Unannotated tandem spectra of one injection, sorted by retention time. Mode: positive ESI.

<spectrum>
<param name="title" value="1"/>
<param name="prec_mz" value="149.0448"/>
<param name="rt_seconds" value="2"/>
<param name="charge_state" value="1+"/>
<mz_array>91.0578 149.0446 93.0372 73.0474 121.0289 115.9702 75.0268 116.9661 121.0384 143.9775</mz_array>
<intensity_array>100 47 45 36 34 24 24 10 10 9</intensity_array>
</spectrum>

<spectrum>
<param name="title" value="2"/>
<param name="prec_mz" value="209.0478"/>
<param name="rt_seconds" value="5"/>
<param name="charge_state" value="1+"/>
<mz_array>203.9383 185.9266 143.9635</mz_array>
<intensity_array>100 18 16</intensity_array>
</spectrum>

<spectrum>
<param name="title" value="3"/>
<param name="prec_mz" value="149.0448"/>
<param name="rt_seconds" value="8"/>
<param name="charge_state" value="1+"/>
<mz_array>91.0578 149.0445 93.0371 73.0473 121.0284 75.0268 115.9701 116.9660 65.0393 62.8996</mz_array>
<intensity_array>100 46 45 33 32 23 20 9 9 6</intensity_array>
</spectrum>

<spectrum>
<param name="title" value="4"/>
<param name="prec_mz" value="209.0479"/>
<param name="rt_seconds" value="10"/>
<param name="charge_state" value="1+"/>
<mz_array>203.9384 185.9280 115.9698 77.0738 91.9776</mz_array>
<intensity_array>100 23 19 15 15</intensity_array>
</spectrum>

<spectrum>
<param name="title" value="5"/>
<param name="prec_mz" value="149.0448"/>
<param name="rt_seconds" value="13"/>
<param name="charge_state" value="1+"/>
<mz_array>91.0578 149.0448 93.0372 73.0475 115.9702 75.0267 121.0284 138.9860 116.9660 89.9044 58.8971 119.9636 76.9192</mz_array>
<intensity_array>100 56 54 49 33 32 30 17 15 11 9 9 8</intensity_array>
</spectrum>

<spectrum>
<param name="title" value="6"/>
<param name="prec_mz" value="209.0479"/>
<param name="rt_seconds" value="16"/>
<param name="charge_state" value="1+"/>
<mz_array>203.9382 185.9277 178.9475 209.0482 82.0854</mz_array>
<intensity_array>100 24 9 8 7</intensity_array>
</spectrum>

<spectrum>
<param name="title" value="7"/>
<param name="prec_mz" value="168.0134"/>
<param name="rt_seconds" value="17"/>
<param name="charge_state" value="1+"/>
<mz_array>144.9975 130.9819 116.9664</mz_array>
<intensity_array>100 68 12</intensity_array>
</spectrum>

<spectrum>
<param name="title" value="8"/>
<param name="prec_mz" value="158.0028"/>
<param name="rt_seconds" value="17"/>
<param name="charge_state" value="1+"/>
<mz_array>125.0026 97.0080 106.9922 78.9975 113.0600 72.0815</mz_array>
<intensity_array>100 35 23 9 6 5</intensity_array>
</spectrum>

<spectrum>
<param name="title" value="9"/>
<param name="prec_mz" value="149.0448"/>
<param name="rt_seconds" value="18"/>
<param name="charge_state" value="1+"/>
<mz_array>91.0578 93.0373 149.0447 121.0285 73.0472 75.0267 65.0391 107.9061</mz_array>
<intensity_array>100 40 37 34 34 17 13 9</intensity_array>
</spectrum>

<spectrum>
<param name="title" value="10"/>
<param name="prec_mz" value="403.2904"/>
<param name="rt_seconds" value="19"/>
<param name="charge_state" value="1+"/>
<mz_array>74.0970 218.9844 219.0087 219.0277 218.9516 290.9266 50.9542 105.0223</mz_array>
<intensity_array>100 33 14 10 9 6 6 5</intensity_array>
</spectrum>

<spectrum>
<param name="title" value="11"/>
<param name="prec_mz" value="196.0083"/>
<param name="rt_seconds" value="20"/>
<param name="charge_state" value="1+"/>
<mz_array>130.9819 171.0133 172.9923 144.9975 116.9664 153.9975 80.9454 131.9532 154.9810 144.9607 156.9980 55.9349</mz_array>
<intensity_array>100 53 51 49 33 19 15 7 7 6 5 4</intensity_array>
</spectrum>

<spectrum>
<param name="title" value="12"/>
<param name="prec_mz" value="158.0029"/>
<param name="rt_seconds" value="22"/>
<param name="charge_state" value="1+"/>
<mz_array>125.0026 97.0080 106.9923 78.9976 113.0598 72.0814</mz_array>
<intensity_array>100 36 20 9 5 4</intensity_array>
</spectrum>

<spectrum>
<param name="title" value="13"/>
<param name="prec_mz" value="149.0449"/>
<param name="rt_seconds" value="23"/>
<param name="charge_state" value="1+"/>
<mz_array>91.0578 149.0448 73.0474 93.0371 121.0284 75.0267 65.0392 85.0931 73.0511</mz_array>
<intensity_array>100 59 47 43 28 25 16 9 9</intensity_array>
</spectrum>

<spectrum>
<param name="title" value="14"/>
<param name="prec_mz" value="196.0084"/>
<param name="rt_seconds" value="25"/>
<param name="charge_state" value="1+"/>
<mz_array>130.9819 171.0130 116.9662 172.9925 144.9973 153.9973 156.9969 55.9350 131.9534 142.9813 173.0287 144.9607 154.9818 80.9454</mz_array>
<intensity_array>100 53 36 29 27 15 11 11 6 6 5 5 5 4</intensity_array>
</spectrum>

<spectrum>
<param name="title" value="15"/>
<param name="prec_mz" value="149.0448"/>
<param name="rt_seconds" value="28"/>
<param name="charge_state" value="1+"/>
<mz_array>91.0579 149.0450 93.0368 121.0288 73.0474 75.0269 115.9702 116.9665 138.9860</mz_array>
<intensity_array>100 47 38 38 34 21 15 10 10</intensity_array>
</spectrum>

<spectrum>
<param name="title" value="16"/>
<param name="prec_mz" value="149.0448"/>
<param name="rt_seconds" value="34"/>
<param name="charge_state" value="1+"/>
<mz_array>91.0579 149.0442 93.0373 73.0473 121.0284 75.0267 115.9702 65.0393 116.9668 138.9866 121.0652 130.9704 80.9453</mz_array>
<intensity_array>100 55 49 47 46 28 28 14 13 11 10 9 9</intensity_array>
</spectrum>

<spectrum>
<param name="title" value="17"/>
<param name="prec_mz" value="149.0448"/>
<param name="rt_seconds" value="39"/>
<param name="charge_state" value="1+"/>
<mz_array>91.0579 149.0442 93.0371 121.0286 73.0473 115.9701 75.0267 138.9859 116.9664 65.0392 121.0648 81.0470 138.8491</mz_array>
<intensity_array>100 46 46 34 30 25 25 19 16 16 13 8 8</intensity_array>
</spectrum>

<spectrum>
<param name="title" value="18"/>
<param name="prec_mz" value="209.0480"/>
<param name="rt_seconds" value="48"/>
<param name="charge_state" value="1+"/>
<mz_array>203.9383 185.9276 143.9647 60.9582</mz_array>
<intensity_array>100 28 24 15</intensity_array>
</spectrum>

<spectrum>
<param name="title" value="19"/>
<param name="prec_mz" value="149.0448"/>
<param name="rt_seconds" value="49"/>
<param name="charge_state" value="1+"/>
<mz_array>91.0578 149.0446 73.0474 93.0373 121.0282 75.0268 115.9699 116.9664 138.9862 95.9363</mz_array>
<intensity_array>100 49 47 46 43 25 24 22 18 8</intensity_array>
</spectrum>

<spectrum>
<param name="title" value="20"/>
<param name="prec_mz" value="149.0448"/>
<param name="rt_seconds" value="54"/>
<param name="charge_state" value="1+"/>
<mz_array>91.0578 149.0445 73.0473 93.0375 115.9698 75.0266 121.0287 116.9665 138.9857 79.9493 64.9519</mz_array>
<intensity_array>100 57 54 49 31 31 31 22 20 14 11</intensity_array>
</spectrum>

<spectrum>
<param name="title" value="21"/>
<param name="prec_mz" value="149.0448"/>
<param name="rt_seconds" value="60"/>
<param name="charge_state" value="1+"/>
<mz_array>91.0579 93.0372 149.0445 73.0474 121.0286 115.9701 116.9663 75.0268 138.9864 80.9457 131.0321 116.1536</mz_array>
<intensity_array>100 49 48 43 37 30 29 28 18 11 10 10</intensity_array>
</spectrum>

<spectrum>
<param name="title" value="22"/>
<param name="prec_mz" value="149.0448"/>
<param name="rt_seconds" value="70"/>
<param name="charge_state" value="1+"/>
<mz_array>91.0579 149.0444 93.0371 73.0474 115.9702 121.0285 75.0268 65.0392 116.9659 138.9858 121.0386 79.9497 114.0723</mz_array>
<intensity_array>100 68 60 53 40 38 21 19 17 16 12 11 10</intensity_array>
</spectrum>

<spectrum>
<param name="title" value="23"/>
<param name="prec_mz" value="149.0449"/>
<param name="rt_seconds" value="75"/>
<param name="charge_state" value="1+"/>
<mz_array>91.0579 149.0443 93.0373 73.0474 115.9702 75.0269 121.0287 116.9663 138.9859 79.9494 121.0385 65.0391</mz_array>
<intensity_array>100 60 55 49 36 30 30 18 13 11 8 8</intensity_array>
</spectrum>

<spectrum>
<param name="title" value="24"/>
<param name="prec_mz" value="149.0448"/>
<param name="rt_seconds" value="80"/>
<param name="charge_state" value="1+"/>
<mz_array>91.0578 93.0372 149.0441 73.0473 121.0286 75.0266 115.9706 65.0390 116.9666 56.0424</mz_array>
<intensity_array>100 51 48 38 32 31 26 12 10 8</intensity_array>
</spectrum>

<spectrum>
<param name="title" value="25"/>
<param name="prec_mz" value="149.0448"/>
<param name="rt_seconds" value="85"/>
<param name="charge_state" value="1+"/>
<mz_array>91.0580 93.0373 73.0474 149.0443 121.0286 115.9702 75.0267 116.9662 65.0391 81.0005 88.9042</mz_array>
<intensity_array>100 42 42 40 33 30 22 22 14 8 8</intensity_array>
</spectrum>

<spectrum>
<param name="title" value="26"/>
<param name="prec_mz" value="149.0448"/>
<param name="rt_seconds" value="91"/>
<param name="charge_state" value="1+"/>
<mz_array>91.0579 149.0444 93.0375 121.0290 115.9702 73.0473 75.0267 116.9664 79.9494 138.9861 65.0392 139.9841 117.8745</mz_array>
<intensity_array>100 44 38 33 30 28 27 13 11 10 10 7 7</intensity_array>
</spectrum>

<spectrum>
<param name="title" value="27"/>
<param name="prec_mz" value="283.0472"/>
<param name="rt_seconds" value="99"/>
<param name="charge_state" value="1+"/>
<mz_array>268.9785 91.0578 283.0500 124.0869 73.0475 266.9972 208.0430 93.0541 125.0911 92.1045 159.0090 50.0060</mz_array>
<intensity_array>100 26 20 13 13 10 10 8 7 5 5 5</intensity_array>
</spectrum>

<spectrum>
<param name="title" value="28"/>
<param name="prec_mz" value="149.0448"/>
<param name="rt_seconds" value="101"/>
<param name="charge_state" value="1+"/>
<mz_array>91.0579 149.0446 93.0373 73.0474 115.9703 121.0286 75.0267 116.9663 65.0391 138.9859 121.0401 143.9271 69.0411 65.9392</mz_array>
<intensity_array>100 59 50 43 33 31 26 20 16 14 10 9 8 8</intensity_array>
</spectrum>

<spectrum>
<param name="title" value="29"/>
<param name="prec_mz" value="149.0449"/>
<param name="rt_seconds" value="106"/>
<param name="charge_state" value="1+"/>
<mz_array>91.0579 149.0453 93.0372 73.0473 121.0287 115.9703 75.0267 116.9660 93.0699 121.0398 69.9568</mz_array>
<intensity_array>100 44 41 31 31 28 19 13 8 8 7</intensity_array>
</spectrum>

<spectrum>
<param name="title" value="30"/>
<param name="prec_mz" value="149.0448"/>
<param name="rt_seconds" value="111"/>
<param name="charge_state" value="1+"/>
<mz_array>91.0578 149.0448 73.0473 121.0284 93.0369 115.9700 75.0266 116.9665 65.0392 138.9854 143.9774 79.9493</mz_array>
<intensity_array>100 49 45 38 36 31 23 22 12 12 11 8</intensity_array>
</spectrum>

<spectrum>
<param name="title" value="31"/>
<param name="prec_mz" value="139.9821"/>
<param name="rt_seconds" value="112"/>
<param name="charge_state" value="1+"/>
<mz_array>116.9663 139.9822 80.9456 98.9559</mz_array>
<intensity_array>100 50 23 9</intensity_array>
</spectrum>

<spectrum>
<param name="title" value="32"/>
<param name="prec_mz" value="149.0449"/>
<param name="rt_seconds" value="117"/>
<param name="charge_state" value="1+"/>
<mz_array>91.0578 73.0474 149.0447 93.0374 115.9700 121.0287 75.0267 121.0390 65.0393 116.9660 133.0139 138.9859 71.9494 79.9490</mz_array>
<intensity_array>100 44 41 36 30 23 19 10 10 9 8 8 7 7</intensity_array>
</spectrum>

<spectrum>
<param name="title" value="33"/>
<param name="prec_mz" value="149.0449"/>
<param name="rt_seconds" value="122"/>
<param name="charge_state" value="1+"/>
<mz_array>91.0578 93.0374 149.0446 73.0474 121.0286 115.9704 75.0267 65.0392 79.9495</mz_array>
<intensity_array>100 59 56 50 39 36 26 20 13</intensity_array>
</spectrum>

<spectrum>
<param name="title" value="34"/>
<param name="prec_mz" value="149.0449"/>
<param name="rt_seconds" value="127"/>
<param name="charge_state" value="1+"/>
<mz_array>91.0578 93.0372 149.0447 73.0473 121.0284 75.0267 115.9703 116.9660 65.0390 79.9498 138.9856 82.0449 50.9886 143.8454</mz_array>
<intensity_array>100 65 56 52 35 31 31 17 17 16 14 11 10 9</intensity_array>
</spectrum>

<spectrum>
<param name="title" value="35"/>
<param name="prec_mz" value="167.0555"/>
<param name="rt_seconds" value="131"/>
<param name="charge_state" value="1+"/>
<mz_array>167.0555 112.1417 59.9875</mz_array>
<intensity_array>100 13 13</intensity_array>
</spectrum>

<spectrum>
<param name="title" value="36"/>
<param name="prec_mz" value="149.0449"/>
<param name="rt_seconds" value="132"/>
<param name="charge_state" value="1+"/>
<mz_array>91.0578 93.0371 149.0445 73.0473 121.0285 75.0266 115.9702 116.9664 65.0392 138.9858</mz_array>
<intensity_array>100 61 56 44 31 24 23 17 16 14</intensity_array>
</spectrum>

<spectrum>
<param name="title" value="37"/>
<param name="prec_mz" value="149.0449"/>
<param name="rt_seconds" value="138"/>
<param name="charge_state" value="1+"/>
<mz_array>91.0579 73.0476 149.0449 93.0370 115.9702 121.0286 75.0266 116.9665 121.0386 139.9833</mz_array>
<intensity_array>100 46 44 38 36 35 23 16 10 8</intensity_array>
</spectrum>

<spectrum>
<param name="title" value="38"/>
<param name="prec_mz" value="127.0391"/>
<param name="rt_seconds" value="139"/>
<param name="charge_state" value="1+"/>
<mz_array>127.0391 55.0185 71.0496 109.0286 99.0442 53.0392 81.0340 116.9663 69.0341 86.0970 55.0418 67.9354 71.0674</mz_array>
<intensity_array>100 12 12 10 9 8 8 6 4 4 3 3 3</intensity_array>
</spectrum>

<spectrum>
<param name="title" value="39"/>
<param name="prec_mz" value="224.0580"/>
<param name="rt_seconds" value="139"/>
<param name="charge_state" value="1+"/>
<mz_array>224.0594 187.0927 186.0852 155.9744 106.8710</mz_array>
<intensity_array>100 53 22 8 6</intensity_array>
</spectrum>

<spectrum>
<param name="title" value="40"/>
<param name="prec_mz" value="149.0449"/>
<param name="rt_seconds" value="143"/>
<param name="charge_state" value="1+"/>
<mz_array>91.0579 149.0446 93.0374 121.0292 73.0473 115.9699 75.0266 116.9663 138.9866 133.0145 65.0391 121.0383 143.9769 52.0727 83.0813</mz_array>
<intensity_array>100 50 46 39 34 23 21 16 12 12 12 11 9 9 8</intensity_array>
</spectrum>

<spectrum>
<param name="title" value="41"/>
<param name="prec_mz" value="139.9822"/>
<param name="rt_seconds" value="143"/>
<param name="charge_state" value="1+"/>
<mz_array>116.9663 139.9823 80.9455 98.9558 74.0972</mz_array>
<intensity_array>100 50 23 7 4</intensity_array>
</spectrum>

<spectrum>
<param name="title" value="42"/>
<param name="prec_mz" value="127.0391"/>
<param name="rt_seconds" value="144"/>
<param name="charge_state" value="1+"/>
<mz_array>127.0392 71.0498 109.0287 81.0339 55.0185 116.9664 99.0445 53.0392 81.0704 86.0969</mz_array>
<intensity_array>100 12 11 11 9 8 8 7 5 4</intensity_array>
</spectrum>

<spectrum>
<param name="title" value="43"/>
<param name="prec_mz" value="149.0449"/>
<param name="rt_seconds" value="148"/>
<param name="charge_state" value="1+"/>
<mz_array>91.0581 149.0443 73.0476 93.0370 121.0286 75.0271 115.9703 109.8971 83.9077 72.8933</mz_array>
<intensity_array>100 54 50 38 31 29 27 11 10 9</intensity_array>
</spectrum>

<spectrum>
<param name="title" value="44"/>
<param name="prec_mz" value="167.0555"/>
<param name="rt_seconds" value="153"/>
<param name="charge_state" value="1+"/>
<mz_array>167.0554 116.9665 143.9767 51.9961 121.0160 60.8901 85.1040</mz_array>
<intensity_array>100 56 55 37 35 35 33</intensity_array>
</spectrum>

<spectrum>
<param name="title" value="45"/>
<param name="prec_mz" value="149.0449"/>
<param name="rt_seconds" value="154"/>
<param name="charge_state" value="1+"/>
<mz_array>91.0579 93.0372 149.0444 121.0285 73.0474 75.0268 115.9703 138.9855 116.9660 129.0510</mz_array>
<intensity_array>100 54 50 46 37 28 22 14 14 9</intensity_array>
</spectrum>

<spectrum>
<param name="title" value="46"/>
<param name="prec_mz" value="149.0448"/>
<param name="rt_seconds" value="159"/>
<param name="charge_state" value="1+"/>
<mz_array>91.0579 93.0375 73.0473 121.0285 149.0453 75.0267 115.9701 116.9664 121.0380 65.0390 127.9752 116.9388 85.0714</mz_array>
<intensity_array>100 53 49 44 43 34 25 19 12 10 10 10 10</intensity_array>
</spectrum>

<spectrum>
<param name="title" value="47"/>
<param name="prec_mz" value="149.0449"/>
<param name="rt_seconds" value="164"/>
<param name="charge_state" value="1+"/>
<mz_array>91.0579 149.0441 93.0373 73.0474 121.0287 75.0268 115.9699 121.0388 86.8699 65.0393 118.9781 89.8933</mz_array>
<intensity_array>100 55 51 43 43 25 19 11 11 10 10 9</intensity_array>
</spectrum>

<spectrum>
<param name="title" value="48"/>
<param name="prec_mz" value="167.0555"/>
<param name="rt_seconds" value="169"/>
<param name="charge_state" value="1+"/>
<mz_array>167.0554 107.0854 136.9455 99.1286 50.9815</mz_array>
<intensity_array>100 42 37 33 31</intensity_array>
</spectrum>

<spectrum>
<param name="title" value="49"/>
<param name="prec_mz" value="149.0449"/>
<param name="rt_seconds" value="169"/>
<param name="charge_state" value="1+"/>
<mz_array>91.0577 121.0287 149.0443 93.0369 73.0473 75.0267 115.9708 116.9664 65.0394 121.0381</mz_array>
<intensity_array>100 52 48 38 32 27 21 14 14 12</intensity_array>
</spectrum>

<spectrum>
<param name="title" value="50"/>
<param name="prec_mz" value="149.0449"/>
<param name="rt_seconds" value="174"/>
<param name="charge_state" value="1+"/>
<mz_array>91.0580 149.0442 73.0473 121.0285 93.0369 75.0266 115.9699 101.1099</mz_array>
<intensity_array>100 58 57 56 50 25 23 11</intensity_array>
</spectrum>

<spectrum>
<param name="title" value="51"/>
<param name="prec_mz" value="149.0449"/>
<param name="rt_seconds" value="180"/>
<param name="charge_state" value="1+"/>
<mz_array>91.0581 149.0445 93.0371 121.0286 73.0473 115.9700 75.0266 116.9667 65.0391 121.0387 86.1065</mz_array>
<intensity_array>100 60 59 46 38 27 24 20 12 11 10</intensity_array>
</spectrum>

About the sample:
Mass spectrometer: Q Exactive HF
Preparation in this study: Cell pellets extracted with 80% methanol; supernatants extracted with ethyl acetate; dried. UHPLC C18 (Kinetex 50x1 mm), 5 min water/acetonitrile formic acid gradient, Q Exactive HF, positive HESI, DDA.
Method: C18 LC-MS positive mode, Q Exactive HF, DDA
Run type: pooled QC
Study: Botrytis-Bacillus - Interaction
